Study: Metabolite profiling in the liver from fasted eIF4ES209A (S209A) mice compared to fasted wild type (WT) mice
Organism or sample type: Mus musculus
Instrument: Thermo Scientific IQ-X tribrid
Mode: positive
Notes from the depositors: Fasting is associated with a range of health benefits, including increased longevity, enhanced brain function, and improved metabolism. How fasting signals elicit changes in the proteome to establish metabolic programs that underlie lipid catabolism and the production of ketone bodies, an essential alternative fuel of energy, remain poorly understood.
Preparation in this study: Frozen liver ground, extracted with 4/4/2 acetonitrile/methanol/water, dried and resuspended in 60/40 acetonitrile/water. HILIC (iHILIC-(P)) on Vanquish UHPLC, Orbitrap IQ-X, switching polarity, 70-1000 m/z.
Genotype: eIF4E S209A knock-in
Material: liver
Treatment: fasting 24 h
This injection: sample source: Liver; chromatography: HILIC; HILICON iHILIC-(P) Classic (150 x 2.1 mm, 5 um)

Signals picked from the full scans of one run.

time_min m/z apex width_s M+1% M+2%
6.04 382.171 2.0e5 8 - -
6.04 323.039 1.6e5 11 - -
6.04 262.091 1.1e5 11 - -
6.04 189.114 9.8e4 74 - -
6.04 250.119 9.7e4 29 - -
6.04 243.109 9.6e4 14 - -
6.04 388.147 9.2e4 8 - -
6.04 169.134 8.5e4 74 - -
6.04 591.141 7.7e4 8 - -
6.04 300.278 6.3e4 19 - -
6.04 160.133 6.2e4 11 - -
6.04 764.842 4.6e4 20 - -
6.04 246.134 4.4e4 20 - -
6.04 139.110 4.4e4 20 - -
6.04 154.134 4.2e4 12 - -
6.04 133.050 4.1e4 6 - -
6.04 200.184 4.0e4 62 - -
6.04 852.179 3.6e4 8 - -
6.04 279.159 3.6e4 51 - -
6.04 225.135 3.5e4 12 - -
6.04 163.133 3.4e4 62 - -
6.04 186.112 3.3e4 8 - -
6.04 315.158 3.2e4 12 - -
6.07 367.144 4.4e5 9 20 -
6.07 400.147 3.6e5 8 18 -
6.07 83.546 3.3e5 9 - -
6.07 192.123 3.1e5 8 - -
6.07 114.091 1.3e5 9 - -
6.07 275.160 1.1e5 8 - -
6.07 246.080 8.5e4 9 - -
6.07 228.054 8.2e4 14 - -
6.07 344.134 6.4e4 9 - -
6.07 284.135 5.7e4 15 - -
6.07 261.116 4.9e4 9 - -
6.07 83.797 4.8e4 9 - -
6.07 233.915 4.4e4 14 - -
6.07 231.124 4.1e4 19 - -
6.07 235.913 3.0e4 12 - -
6.09 334.205 4.6e5 9 - -
6.09 116.076 3.6e5 12 - -
6.09 83.547 2.9e5 9 - -
6.09 334.217 2.0e5 8 - -
6.09 83.798 4.4e4 8 - -
6.09 688.286 3.9e4 8 - -
6.12 216.123 3.8e5 9 13 -
6.12 116.065 3.3e5 8 25 -
6.12 489.230 1.3e5 9 - -
6.12 176.092 6.9e4 12 - -
6.12 204.098 6.7e4 9 - -
6.14 288.203 3.7e5 14 17 -
6.14 219.019 1.6e5 9 - -
6.14 260.197 1.4e5 14 - -
6.14 498.282 9.0e4 8 - -
6.14 115.743 7.6e4 8 - -
6.14 221.017 6.6e4 9 - -
6.14 602.333 6.1e4 15 - -
6.14 158.097 4.9e4 65 - -
6.14 245.150 2.9e4 62 - -
6.17 266.123 7.1e4 26 - -
6.17 116.082 6.0e4 12 - -
6.17 179.064 3.8e4 31 - -
6.20 306.081 2.2e5 9 - -
6.20 157.097 2.1e5 32 - -
6.20 381.181 9.4e4 6 - -
6.20 322.055 9.4e4 9 - -
6.20 354.204 3.3e4 9 - -
6.22 292.176 1.8e5 8 14 -
6.22 132.066 9.8e4 9 - -
6.22 895.203 5.1e4 12 - -
6.22 517.169 4.1e4 6 - -
6.22 126.102 3.0e4 8 - -
6.22 186.129 3.0e4 8 - -
6.25 113.107 3.1e5 11 - -
6.25 125.071 2.6e5 19 - -
6.25 122.071 1.2e5 17 - -
6.25 230.114 1.0e5 14 - -
6.25 118.123 9.2e4 15 - -
6.25 170.100 7.1e4 6 - -
6.25 187.108 6.9e4 19 - -
6.25 163.071 3.9e4 8 - -
6.27 262.111 3.1e5 8 - -
6.27 100.076 2.9e5 8 - -
6.27 148.097 1.7e5 11 - -
6.27 219.134 8.2e4 5 - -
6.27 171.090 8.1e4 17 - -
6.30 152.071 3.7e5 8 - -
6.30 300.127 1.5e5 9 - -
6.30 496.340 1.2e5 12 - -
6.30 806.569 7.9e4 11 - -
6.30 226.144 5.1e4 71 - -
6.32 457.113 4.4e5 9 - -
6.32 74.096 2.7e5 32 - -
6.32 204.087 2.5e5 14 - -
6.32 252.144 2.2e5 19 - -
6.32 290.118 1.3e5 9 - -
6.32 262.129 1.2e5 9 - -
6.32 584.206 1.2e5 8 - -
6.32 343.161 1.2e5 6 - -
6.32 249.108 1.1e5 6 - -
6.32 245.107 1.0e5 12 - -
